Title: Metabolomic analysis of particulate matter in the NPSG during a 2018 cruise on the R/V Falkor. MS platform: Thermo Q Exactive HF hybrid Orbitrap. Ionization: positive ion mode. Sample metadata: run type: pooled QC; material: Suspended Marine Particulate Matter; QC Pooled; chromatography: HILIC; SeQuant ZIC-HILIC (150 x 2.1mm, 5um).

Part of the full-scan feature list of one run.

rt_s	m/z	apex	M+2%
7	115.051	2.4e5	-
7	151.098	2.2e5	-
7	69.045	1.6e5	-
8	66.035	2.3e5	-
8	360.878	2.2e5	-
8	138.103	2.1e5	-
8	90.092	1.8e5	-
8	155.093	1.8e5	-
8	143.082	1.6e5	-
8	136.087	1.6e5	-
8	166.098	1.5e5	-
8	253.924	1.5e5	-
8	144.113	1.5e5	-
8	152.118	1.4e5	-
8	117.103	1.3e5	-
8	163.098	1.3e5	-
9	319.895	2.4e5	-
9	294.906	2.2e5	-
9	308.886	2.2e5	-
9	322.222	2.1e5	-
9	184.920	2.0e5	-
9	356.856	1.8e5	-
9	360.202	1.7e5	-
9	396.849	1.6e5	-
9	93.022	1.6e5	-
9	284.197	1.6e5	-
9	466.843	1.5e5	-
10	260.186	2.4e5	-
10	330.228	1.9e5	-
10	424.291	1.0e5	-
10	117.066	2.1e5	-
10	111.056	2.0e5	-
10	100.051	1.4e5	-
10	181.109	1.4e5	-
10	165.114	1.4e5	-
10	282.279	1.4e5	-
10	168.113	1.2e5	-
10	156.077	1.1e5	-
10	121.973	9.6e4	-
10	276.196	8.4e4	-
10	204.124	7.6e4	-
10	237.147	7.5e4	-
12	152.082	2.0e5	-
12	154.098	1.6e5	-
12	288.217	1.3e5	-
12	108.081	1.5e5	-
12	346.259	1.0e5	-
12	269.137	9.8e4	-
12	153.055	6.5e4	-
13	102.092	2.4e5	-
13	188.942	2.2e5	-
13	151.012	1.4e5	-
13	170.093	1.2e5	-
14	169.950	2.0e5	-
14	350.254	2.0e5	-
14	293.909	1.9e5	-
14	181.170	1.8e5	-
14	346.186	1.7e5	-
14	353.237	1.6e5	-
14	354.099	1.6e5	-
14	351.221	1.3e5	-
14	363.221	1.2e5	-
14	291.200	1.0e5	-
14	460.291	9.8e4	-
14	302.233	9.5e4	-
14	300.217	8.9e4	-
14	73.532	8.1e4	-
14	380.264	8.1e4	-
14	210.113	8.0e4	-
15	360.238	2.4e5	-
15	436.255	2.1e5	-
15	464.286	1.7e5	-
15	307.195	1.5e5	-
15	136.076	1.4e5	-
15	436.291	1.1e5	-
15	78.956	1.1e5	-
15	358.222	1.0e5	-
15	129.031	9.6e4	-
15	416.264	9.4e4	-
15	462.270	9.2e4	-
15	248.186	8.2e4	-
16	332.901	1.3e5	-
16	404.887	1.1e5	-
16	359.881	1.1e5	-
16	96.958	9.4e4	-
16	487.843	7.2e4	-
17	406.280	2.0e5	-
17	391.252	1.0e5	-
17	158.165	9.9e4	-
17	494.296	9.6e4	-
17	426.270	8.6e4	-
17	129.062	8.4e4	-
18	462.306	1.2e5	-
18	476.286	1.0e5	-
18	266.223	9.4e4	-
18	277.184	9.0e4	-
18	310.061	7.5e4	-
19	330.191	1.7e5	-
19	128.577	1.7e5	-
19	402.249	1.6e5	-
19	170.950	1.6e5	-
19	344.207	1.4e5	-
19	276.144	1.2e5	-
19	163.033	9.5e4	-
19	225.123	8.2e4	-
19	496.312	8.2e4	-
19	386.218	6.6e4	-
19	247.167	6.5e4	-
20	228.934	1.9e5	-
20	388.233	1.5e5	-
20	842.803	1.1e5	-
20	396.849	8.9e4	-
20	382.130	8.8e4	-
20	438.270	2.2e5	-
20	450.306	1.5e5	-
20	362.254	1.4e5	-
20	149.117	1.1e5	-
20	452.286	1.1e5	-
20	310.222	9.8e4	-
20	114.559	9.4e4	-
20	400.916	9.0e4	-
20	553.814	8.9e4	-
20	165.068	8.3e4	-
21	378.212	2.3e5	-
21	478.301	2.0e5	-
21	332.243	2.0e5	-
21	466.302	1.7e5	-
21	306.227	1.6e5	-
21	404.228	1.4e5	-
21	418.244	1.4e5	-
21	446.275	1.4e5	-
21	352.197	1.3e5	-
21	376.270	1.3e5	-
21	396.259	1.1e5	-
21	209.973	1.1e5	-
21	390.212	1.1e5	-
21	274.274	1.1e5	-
21	335.226	1.1e5	-
21	106.972	1.1e5	-
21	698.766	1.0e5	-
21	167.154	9.9e4	-
21	506.333	9.6e4	-
21	422.239	9.4e4	-
21	159.149	9.2e4	-
21	128.118	9.1e4	-
21	381.231	8.4e4	-
21	536.343	8.1e4	-
21	522.327	7.9e4	-
21	382.905	7.4e4	-
21	283.154	7.3e4	-
21	611.869	6.4e4	-
22	105.043	2.2e5	-
22	374.254	2.0e5	-
22	104.009	1.4e5	-
22	60.064	8.3e4	-
22	386.254	7.9e4	-
23	374.217	1.2e5	-
23	425.868	9.6e4	-
23	203.956	8.6e4	-
24	392.228	2.3e5	-
24	294.952	2.1e5	-
24	448.291	1.9e5	-
24	334.259	1.1e5	-
24	430.280	1.1e5	-
24	480.317	1.0e5	-
24	300.181	9.7e4	-
24	490.301	7.8e4	-
24	105.070	7.4e4	-
24	359.881	6.9e4	-
24	237.148	6.9e4	-
24	335.978	6.5e4	-
25	272.150	7.8e4	-
25	239.127	7.8e4	-
25	313.163	7.5e4	-
25	204.124	6.8e4	-
25	198.149	5.8e4	-
26	344.243	9.7e4	-
26	448.254	8.4e4	-
27	136.950	9.2e4	-
27	372.238	9.0e4	-
27	367.252	8.3e4	-
28	313.996	7.8e4	-
29	278.196	1.6e5	-
29	334.944	1.4e5	-
29	418.280	1.3e5	-
29	337.205	1.1e5	-
29	454.265	8.6e4	-
29	153.074	7.9e4	-
30	434.275	1.5e5	-
30	184.889	8.0e4	-
30	271.154	7.9e4	-
30	185.117	5.8e4	-
30	432.296	1.1e5	-
30	135.080	6.8e4	-
30	334.865	6.2e4	-
31	196.133	8.8e4	-
31	360.877	8.4e4	-
31	408.223	8.4e4	-
31	424.291	8.2e4	-
31	101.080	6.3e4	-
31	242.139	6.3e4	-
32	94.547	9.9e4	-
32	89.072	9.1e4	-
32	328.212	7.4e4	-
33	128.845	6.1e4	-
34	487.868	1.1e5	-
34	339.264	1.0e5	-
34	424.852	8.3e4	-
34	405.268	6.2e4	-
34	696.821	6.1e4	-
35	302.196	2.4e5	-
35	357.967	1.7e5	-
35	398.994	1.7e5	-
35	409.263	1.6e5	-
35	388.269	1.5e5	-
35	276.217	1.2e5	-
35	122.547	8.5e4	-
35	310.061	8.4e4	-
35	431.385	7.7e4	-
35	213.099	7.1e4	-
35	482.296	6.9e4	-
35	549.869	6.8e4	-
35	522.327	6.7e4	-
35	364.269	6.4e4	-
36	496.312	7.2e4	-
39	82.538	8.4e4	-
39	440.286	7.0e4	-
39	231.116	6.2e4	-
39	258.170	9.9e4	-
39	448.254	7.6e4	-
39	204.123	7.4e4	-
39	247.167	7.2e4	-
40	434.239	9.1e4	-
40	184.889	7.5e4	-
40	286.201	5.6e4	-
41	286.165	1.3e5	-
41	191.029	7.4e4	-
41	154.123	7.1e4	-
41	292.014	6.9e4	-
41	294.228	6.8e4	-
41	319.231	6.6e4	-
41	421.262	6.4e4	-
41	117.103	6.3e4	-
41	124.044	5.9e4	-
42	94.547	7.1e4	-
43	136.112	1.4e5	-
43	167.070	7.2e4	-
43	139.087	5.8e4	-
44	272.186	1.5e5	-
44	359.965	7.1e4	-
44	295.194	5.4e4	-
44	380.264	5.3e4	-
44	287.148	5.3e4	-
45	248.186	8.0e4	-
45	227.212	5.9e4	-
46	93.041	6.9e4	-
47	496.312	7.1e4	-
47	116.127	6.0e4	-
47	466.265	6.7e4	-
47	482.296	6.4e4	-
47	506.333	6.2e4	-
47	153.102	5.6e4	-
48	187.945	1.9e5	-
48	89.080	6.7e4	-
48	360.878	5.9e4	-
49	366.213	1.3e5	-
49	342.107	1.1e5	-
49	480.281	6.8e4	-
50	333.210	5.9e4	-
51	84.064	1.1e5	-
51	400.992	9.3e4	-
51	152.082	6.9e4	-
51	339.264	6.1e4	-
52	223.133	6.4e4	-
53	384.978	9.8e4	-
53	369.189	6.6e4	-
54	426.270	5.4e4	-
54	103.956	5.4e4	-
55	335.978	7.6e4	-
55	423.278	5.5e4	-
55	317.216	5.4e4	-
56	320.243	6.9e4	-
56	286.201	5.9e4	-
56	253.105	1.1e5	-
56	169.122	8.0e4	-
56	448.255	7.8e4	-
56	84.056	6.1e4	-
57	454.265	6.7e4	-
57	241.106	5.5e4	-
57	399.199	5.5e4	-
58	80.948	6.3e4	-
58	294.228	5.3e4	-
59	87.056	4.8e4	-
62	260.222	6.7e4	-
62	93.041	6.1e4	-
62	187.144	5.2e4	-
63	333.210	5.0e4	-
64	163.112	5.5e4	-
64	215.164	5.1e4	-
65	122.547	5.8e4	-
65	89.080	4.9e4	-
65	339.921	4.9e4	-
66	308.886	5.2e4	-
66	268.155	4.9e4	-
66	60.064	4.9e4	-
69	153.102	6.4e4	-
69	328.212	5.3e4	-
69	325.203	5.2e4	-
69	87.056	4.9e4	-
69	167.093	4.5e4	-
70	226.180	5.4e4	-
70	310.223	4.9e4	-
71	136.087	6.2e4	-
71	350.181	5.0e4	-
72	173.129	5.2e4	-
76	246.134	5.0e4	-
76	151.148	4.8e4	-
76	231.116	4.7e4	-
76	226.107	4.5e4	-
77	222.149	4.5e4	-
78	436.291	4.5e4	-
79	234.077	1.3e5	-
79	177.091	4.6e4	-
80	339.142	7.0e4	-
80	216.160	6.0e4	-
80	294.906	5.5e4	-
80	494.296	5.4e4	-
80	185.154	4.9e4	-
80	250.129	4.9e4	-
81	157.170	5.9e4	-
81	87.056	4.9e4	-
81	314.196	4.8e4	-
82	136.087	5.3e4	-
82	128.071	5.2e4	-
82	133.105	5.1e4	-
83	199.133	5.7e4	-
83	416.264	5.4e4	-
83	346.259	5.3e4	-
83	247.167	5.1e4	-
83	387.200	5.1e4	-
84	112.087	6.7e4	-
85	399.200	6.4e4	-
85	112.084	5.4e4	-
87	284.149	5.3e4	-
87	84.056	5.3e4	-
88	376.197	5.6e4	-
89	314.196	4.4e4	-
90	253.180	6.3e4	-
90	183.113	5.8e4	-
91	305.179	5.9e4	-
91	357.190	5.2e4	-
91	151.148	4.9e4	-
92	183.138	6.0e4	-
92	251.164	4.7e4	-
92	202.108	4.3e4	-
92	249.185	4.2e4	-
93	63.064	5.1e4	-
93	137.060	4.5e4	-
95	309.131	5.8e4	-
95	191.107	4.8e4	-
96	158.027	5.6e4	-
96	142.123	5.1e4	-
97	117.103	5.1e4	-
97	228.196	1.8e5	-
97	93.041	5.7e4	-
97	118.123	5.1e4	-
97	275.149	4.5e4	-
98	216.123	4.9e4	-
98	142.052	4.3e4	-
99	280.176	1.2e5	-
99	228.131	4.9e4	-
99	138.055	4.6e4	-
99	80.948	4.2e4	-
100	227.212	7.6e4	-
100	236.149	6.6e4	-
100	245.139	6.6e4	-
100	231.116	5.4e4	-
100	329.196	5.2e4	-
100	295.190	4.5e4	-
101	153.128	5.6e4	-
101	149.060	5.0e4	-
103	140.107	5.5e4	-
103	87.056	4.6e4	-
103	229.107	4.5e4	-
104	424.254	5.5e4	-
104	128.107	4.8e4	-
105	198.185	1.9e5	-
105	476.307	6.2e4	-
105	381.231	5.5e4	-
105	231.123	5.4e4	-
105	191.107	5.1e4	-
106	196.170	1.6e5	-
106	409.263	5.5e4	-
106	127.112	5.3e4	-
107	432.280	1.7e5	-
107	172.133	1.7e5	-
107	295.152	7.6e4	-
107	494.296	5.5e4	-
107	325.201	5.5e4	-
107	260.222	4.7e4	-
